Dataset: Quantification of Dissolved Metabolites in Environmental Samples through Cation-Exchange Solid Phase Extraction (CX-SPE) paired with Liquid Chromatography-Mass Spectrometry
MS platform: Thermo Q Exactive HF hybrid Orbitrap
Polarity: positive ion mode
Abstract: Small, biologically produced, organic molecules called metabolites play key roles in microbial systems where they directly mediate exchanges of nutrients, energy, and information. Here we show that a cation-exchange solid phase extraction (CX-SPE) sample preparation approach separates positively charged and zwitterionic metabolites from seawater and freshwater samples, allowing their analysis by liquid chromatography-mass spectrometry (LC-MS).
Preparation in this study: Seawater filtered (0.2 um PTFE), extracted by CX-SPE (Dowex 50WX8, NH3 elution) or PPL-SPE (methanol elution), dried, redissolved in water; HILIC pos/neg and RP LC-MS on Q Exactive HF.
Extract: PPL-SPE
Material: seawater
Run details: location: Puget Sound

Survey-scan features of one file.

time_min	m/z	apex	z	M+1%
7.99	280.154	1.8e4	-	-
8.00	131.162	2.2e4	-	-
8.00	217.089	2.2e4	-	-
8.00	304.176	2.0e4	-	-
8.00	144.081	1.9e4	-	-
8.00	309.145	1.9e4	-	-
8.00	410.375	1.9e4	-	-
8.00	453.190	1.9e4	-	-
8.00	98.097	1.9e4	-	-
8.02	386.181	2.5e4	-	-
8.02	139.143	2.2e4	-	-
8.02	235.108	2.1e4	-	-
8.02	158.096	2.1e4	-	-
8.03	385.197	3.2e4	-	-
8.03	223.108	2.6e4	-	-
8.03	170.027	2.2e4	-	-
8.03	288.144	2.1e4	-	-
8.03	130.061	2.0e4	-	-
8.03	251.103	1.9e4	-	-
8.05	118.117	4.0e4	-	-
8.05	224.092	3.5e4	-	-
8.05	722.509	3.1e4	-	-
8.05	353.207	3.1e4	-	-
8.05	198.185	2.9e4	-	-
8.05	398.180	2.3e4	-	-
8.05	266.139	2.1e4	-	-
8.05	161.096	1.9e4	-	-
8.05	315.300	1.9e4	-	-
8.06	239.102	2.2e4	-	-
8.06	124.039	1.8e4	-	-
8.06	399.347	1.8e4	-	-
8.06	156.102	1.8e4	-	-
8.08	224.100	2.4e4	-	-
8.08	326.160	2.4e4	-	-
8.08	298.176	2.3e4	-	-
8.08	140.871	2.3e4	-	-
8.08	256.118	2.1e4	-	-
8.08	225.123	2.0e4	-	-
8.08	253.082	2.0e4	-	-
8.08	422.203	1.8e4	-	-
8.10	157.170	4.5e4	-	-
8.10	292.154	2.9e4	-	-
8.10	135.044	2.0e4	-	-
8.10	313.142	2.0e4	-	-
8.11	126.895	2.1e5	-	-
8.11	165.924	2.3e4	-	-
8.11	475.297	2.2e4	-	-
8.11	105.070	2.2e4	-	-
8.11	195.113	2.1e4	-	-
8.11	297.160	2.1e4	-	-
8.11	370.186	2.0e4	-	-
8.11	178.986	1.8e4	-	-
8.13	114.987	4.0e4	-	-
8.13	425.025	3.2e4	-	-
8.13	166.086	3.2e4	-	-
8.13	388.196	2.2e4	-	-
8.13	429.980	1.9e4	-	-
8.13	284.149	1.9e4	-	-
8.14	337.983	1.3e5	-	-
8.14	251.985	1.8e4	-	-
8.16	136.021	5.5e4	-	-
8.16	211.295	3.7e4	-	-
8.16	212.900	3.0e4	-	-
8.16	111.081	2.1e4	-	-
8.16	253.118	1.9e4	-	-
8.16	329.171	1.9e4	-	-
8.17	124.897	2.0e5	-	-
8.17	307.128	1.8e4	-	-
8.17	208.170	1.8e4	-	-
8.19	198.043	8.8e4	-	-
8.19	214.126	3.7e4	-	-
8.19	200.035	3.3e4	-	-
8.19	423.027	1.8e4	-	-
8.20	229.199	2.7e4	-	-
8.20	295.129	2.5e4	-	-
8.20	120.081	2.3e4	-	-
8.20	427.023	2.2e4	-	-
8.22	200.041	9.0e4	-	-
8.22	136.076	2.0e4	-	-
8.24	167.922	2.4e4	-	-
8.24	161.096	1.9e4	-	-
8.24	338.160	1.8e4	-	-
8.24	217.107	1.8e4	-	-
8.25	113.060	2.4e4	-	-
8.25	142.869	1.9e4	-	-
8.27	174.124	9.4e4	-	-
8.27	290.072	3.7e4	-	-
8.27	198.037	3.5e4	-	-
8.27	179.093	3.4e4	-	-
8.27	128.071	2.8e4	-	-
8.27	163.075	2.7e4	-	-
8.27	140.071	2.1e4	-	-
8.27	250.107	2.0e4	-	-
8.27	140.034	2.0e4	-	-
8.27	208.097	1.9e4	-	-
8.27	384.165	1.9e4	-	-
8.27	318.155	1.9e4	-	-
8.27	136.994	1.9e4	-	-
8.28	136.021	4.8e4	-	-
8.28	441.889	2.4e4	-	-
8.28	300.144	1.9e4	-	-
8.30	439.891	4.8e4	-	-
8.30	138.055	4.1e4	-	-
8.30	108.081	2.3e4	-	-
8.31	335.985	1.3e5	-	-
8.31	128.144	2.4e4	-	-
8.31	113.046	2.2e4	-	-
8.31	330.155	2.0e4	-	-
8.33	284.134	5.4e4	-	-
8.33	136.021	4.7e4	-	-
8.33	285.181	2.3e4	-	-
8.33	294.134	2.2e4	-	-
8.33	152.071	2.1e4	-	-
8.33	131.126	2.1e4	-	-
8.33	410.374	1.8e4	-	-
8.34	439.211	4.3e4	-	-
8.34	650.980	2.9e4	-	-
8.34	186.222	2.8e4	-	-
8.34	159.031	2.3e4	-	-
8.34	386.181	2.1e4	-	-
8.34	225.087	2.1e4	-	-
8.38	549.071	7.0e4	-	-
8.38	133.063	3.3e4	-	-
8.38	312.041	2.2e4	-	-
8.38	187.144	2.2e4	-	-
8.38	326.160	2.2e4	-	-
8.39	139.050	1.9e5	-	-
8.39	105.045	1.0e5	-	-
8.39	354.051	3.5e4	-	-
8.39	453.189	2.3e4	-	-
8.39	149.060	2.2e4	-	-
8.41	328.160	1.2e5	-	-
8.41	548.073	3.5e4	-	-
8.41	180.160	3.2e4	-	-
8.41	198.149	3.0e4	-	-
8.41	268.154	3.0e4	-	-
8.42	156.077	2.1e5	-	-
8.42	108.056	2.0e5	-	-
8.42	216.124	2.0e5	-	-
8.42	100.051	2.0e5	-	-
8.42	195.124	2.0e5	-	-
8.42	207.124	2.0e5	-	-
8.42	184.108	1.9e5	-	-
8.42	189.114	1.8e5	-	-
8.42	204.124	1.7e5	-	-
8.42	139.087	1.7e5	-	-
8.42	232.119	1.7e5	-	-
8.42	172.108	1.7e5	-	-
8.42	71.061	1.7e5	-	-
8.42	153.077	1.5e5	-	-
8.42	134.071	1.5e5	-	-
8.42	164.082	1.5e5	-	-
8.42	187.098	1.5e5	-	-
8.42	143.082	1.5e5	-	-
8.42	176.093	1.5e5	-	-
8.42	229.119	1.4e5	-	-
8.42	69.045	1.3e5	-	-
8.42	144.077	1.2e5	-	-
8.42	195.088	1.2e5	-	-
8.42	162.103	1.2e5	-	-
8.42	233.114	1.2e5	-	-
8.42	381.109	1.1e5	-	-
8.42	157.097	1.1e5	-	-
8.42	243.135	1.1e5	-	-
8.42	96.056	1.1e5	-	-
8.42	123.092	1.1e5	-	-
8.42	198.124	1.1e5	-	-
8.42	141.113	1.1e5	-	-
8.42	230.140	1.0e5	-	-
8.42	246.135	9.9e4	-	-
8.42	160.108	9.5e4	-	-
8.42	244.119	8.8e4	-	-
8.42	153.102	8.5e4	-	-
8.42	155.082	8.2e4	-	-
8.42	255.135	8.2e4	-	-
8.42	141.066	8.1e4	-	-
8.42	89.035	7.9e4	-	-
8.42	273.146	7.8e4	-	-
8.42	139.123	7.8e4	-	-
8.42	121.076	7.7e4	-	-
8.42	127.050	7.5e4	-	-
8.42	135.067	7.4e4	-	-
8.42	215.103	7.2e4	-	-
8.42	130.061	7.0e4	-	-
8.42	123.055	6.9e4	-	-
8.42	169.097	6.9e4	-	-
8.42	241.119	6.8e4	-	-
8.42	271.130	6.7e4	-	-
8.42	239.149	6.7e4	-	-
8.42	245.150	6.1e4	-	-
8.42	120.056	5.5e4	-	-
8.42	217.108	4.8e4	-	-
8.42	76.076	4.7e4	-	-
8.42	253.119	4.1e4	-	-
8.42	68.050	4.1e4	-	-
8.44	91.042	2.6e4	-	-
8.45	496.119	2.6e4	-	-
8.47	126.137	4.6e4	-	-
8.48	256.154	3.8e4	-	-
8.48	255.084	2.3e4	-	-
8.48	382.201	2.2e4	-	-
8.48	113.060	2.2e4	-	-
8.48	497.118	2.0e4	-	-
8.50	420.120	7.5e4	-	-
8.50	256.059	3.6e4	-	-
8.50	275.277	2.4e4	-	-
8.50	80.132	2.2e4	-	-
8.51	154.050	2.7e4	-	-
8.51	261.121	2.6e4	-	-
8.51	181.097	2.3e4	-	-
8.51	135.044	2.1e4	-	-
8.53	89.071	2.0e5	-	-
8.53	128.082	1.8e5	-	-
8.53	181.109	1.6e5	-	-
8.53	99.067	1.5e5	-	-
8.53	114.066	1.5e5	-	-
8.53	148.087	1.5e5	-	-
8.53	202.109	1.4e5	-	-
8.53	138.066	1.2e5	-	-
8.53	139.087	1.2e5	-	-
8.53	180.113	9.6e4	-	-
8.53	192.124	9.0e4	-	-
8.53	189.114	8.9e4	-	-
8.53	234.135	7.9e4	-	-
8.53	153.102	6.7e4	-	-
8.53	121.076	5.3e4	-	-
8.53	155.082	5.1e4	-	-
8.53	84.045	4.3e4	-	-
8.55	411.989	2.0e5	-	-
8.55	353.936	7.9e4	-	-
8.55	252.137	3.4e4	-	-
8.55	406.203	2.3e4	-	-
8.55	215.139	2.3e4	-	-
8.55	266.139	1.9e4	-	-
8.55	164.107	1.9e4	-	-
8.56	339.621	1.0e5	-	-
8.56	431.014	9.0e4	-	-
8.56	164.007	6.0e4	-	-
8.56	251.055	4.8e4	-	-
8.56	458.025	4.4e4	-	-
8.56	294.952	2.9e4	-	-
8.56	275.104	2.1e4	-	-
8.56	123.081	2.1e4	-	-
8.58	149.082	1.8e5	-	-
8.58	117.066	1.8e5	-	-
8.58	145.097	1.7e5	-	-
8.58	131.082	1.6e5	-	-
8.58	175.098	1.5e5	-	-
8.58	71.061	1.4e5	-	-
8.58	113.091	1.4e5	-	-
8.58	178.108	1.3e5	-	-
8.58	153.077	9.7e4	-	-
8.58	143.118	7.4e4	-	-
8.58	68.050	3.6e4	-	-
8.58	91.095	3.1e4	-	-
8.58	90.055	2.6e4	-	-
8.59	163.075	2.8e4	-	-
8.59	445.667	2.7e4	-	-
8.59	107.071	2.1e4	-	-
8.59	78.956	2.1e4	-	-
8.61	212.033	7.9e4	-	-
8.61	61.068	1.9e4	-	-
8.63	405.200	1.1e5	-	-
8.63	162.009	1.1e5	-	-
8.63	196.097	6.4e4	-	-
8.63	656.253	5.6e4	-	-
8.63	461.139	5.4e4	-	-
8.63	252.049	5.3e4	-	-
8.63	166.975	4.9e4	-	-
8.63	222.113	3.3e4	-	-
8.63	216.066	2.1e4	-	-
8.63	208.170	2.0e4	-	-
8.63	179.064	1.9e4	-	-
8.64	413.988	7.8e4	-	-
8.64	456.027	7.4e4	-	-
8.64	474.144	3.6e4	-	-
8.64	370.962	3.4e4	-	-
8.64	214.126	2.9e4	-	-
8.64	504.123	2.4e4	-	-
8.64	181.033	2.4e4	-	-
8.64	145.986	2.1e4	-	-
8.66	139.098	2.0e5	-	-
8.66	128.954	1.6e5	-	-
8.66	178.109	1.5e5	-	-
8.66	177.113	1.2e5	-	-
8.66	123.041	1.1e5	-	-
8.66	189.113	7.7e4	-	-
8.66	179.035	5.0e4	-	-
8.66	218.103	4.7e4	-	-
8.66	239.149	3.7e4	-	-
8.66	678.996	3.4e4	-	-
8.66	217.108	3.4e4	-	-
8.66	239.065	3.1e4	-	-
8.66	182.015	2.9e4	-	-
8.66	227.170	2.4e4	-	-
8.67	89.071	1.7e5	-	-
8.67	149.082	1.5e5	-	-
8.67	152.118	1.4e5	-	-
8.67	113.091	1.2e5	-	-
8.67	114.066	1.2e5	-	-
8.67	167.093	1.2e5	-	-
8.67	148.087	1.1e5	-	-
8.67	139.087	1.1e5	-	-
8.67	175.098	1.0e5	-	-
8.67	100.051	1.0e5	-	-
8.67	232.119	7.9e4	-	-
8.67	216.124	7.3e4	-	-
8.67	153.077	7.1e4	-	-
8.67	162.103	6.1e4	-	-
8.67	164.118	5.7e4	-	-
8.67	176.093	5.5e4	-	-
8.67	134.071	5.3e4	-	-
8.67	200.103	4.0e4	-	-
8.67	194.129	3.3e4	-	-
8.67	295.129	2.8e4	-	-
8.67	398.125	2.7e4	-	-
8.67	180.160	2.1e4	-	-
8.69	126.066	1.6e5	-	-
8.69	123.067	1.2e5	-	-
8.69	179.093	1.1e5	-	-
8.69	152.082	1.1e5	-	-
8.69	164.093	1.0e5	-	-
8.69	138.066	8.8e4	-	-
8.69	164.067	6.5e4	-	-
8.69	141.113	6.3e4	-	-
8.69	184.108	6.2e4	-	-
8.69	108.056	5.6e4	-	-
8.69	160.108	5.3e4	-	-
8.69	195.088	5.0e4	-	-
8.69	141.066	4.7e4	-	-
8.69	178.098	4.4e4	-	-
8.69	182.104	4.1e4	-	-
8.69	196.108	3.7e4	-	-
8.69	317.171	2.4e4	-	-
8.69	249.123	2.3e4	-	-
8.70	128.082	1.9e5	-	-
8.70	142.098	1.6e5	-	-
8.70	117.103	1.5e5	-	-
8.70	145.097	1.5e5	-	-
8.70	117.066	1.4e5	-	-
8.70	131.082	1.2e5	-	-
8.70	143.082	8.2e4	-	-
8.70	158.092	7.6e4	-	-
8.70	123.055	6.4e4	-	-
8.70	153.102	5.6e4	-	-
8.70	199.119	5.0e4	-	-
8.70	173.103	4.2e4	-	-
8.70	171.088	3.7e4	-	-
8.70	174.039	3.5e4	-	-
8.70	194.140	3.4e4	-	-
8.70	116.118	3.2e4	-	-
8.70	174.124	3.1e4	-	-
8.70	93.034	2.5e4	-	-
8.70	170.118	2.4e4	-	-
8.70	108.081	2.0e4	-	-
8.72	88.113	1.7e5	-	-
8.72	177.036	1.6e5	-	-
8.72	70.066	1.4e5	-	-
8.72	96.056	7.9e4	-	-
8.72	112.062	7.3e4	-	-
8.72	355.934	3.6e4	-	-
8.72	265.139	3.3e4	-	-
8.72	139.018	3.3e4	-	-
8.73	152.057	1.6e5	-	-
8.73	464.993	3.0e4	-	-
8.75	97.051	2.9e4	-	-
8.75	120.081	2.8e4	-	-
8.75	119.090	2.6e4	-	-
8.75	466.990	2.6e4	-	-
8.75	70.041	2.2e4	-	-
8.76	245.161	1.9e4	-	-
8.78	136.971	1.2e5	-	-
8.78	503.124	1.1e5	-	-
8.78	474.144	4.0e4	-	-
8.78	139.073	3.9e4	-	-
8.78	561.082	3.4e4	-	-
8.78	476.226	3.4e4	-	-
8.78	505.120	3.3e4	-	-
8.78	140.959	3.0e4	-	-
8.78	563.079	2.9e4	-	-
8.78	124.039	2.4e4	-	-
8.78	281.150	2.2e4	-	-
8.80	127.073	1.9e5	-	-
8.80	138.969	1.2e5	-	-
8.80	279.159	2.2e4	-	-
8.80	175.108	2.1e4	-	-
8.81	256.118	3.5e4	-	-
8.81	188.128	3.1e4	-	-
8.81	251.103	2.0e4	-	-
8.83	294.133	2.2e4	-	-
8.83	237.087	1.9e4	-	-
8.85	333.169	1.4e5	-	-
8.85	209.015	2.8e4	-	-
8.85	397.580	2.7e4	-	-
8.85	229.072	2.0e4	-	-
8.85	128.071	1.9e4	-	-
8.86	181.105	6.4e4	-	-
8.86	154.094	2.9e4	-	-
8.86	144.081	2.1e4	-	-
8.89	269.035	2.7e4	-	-
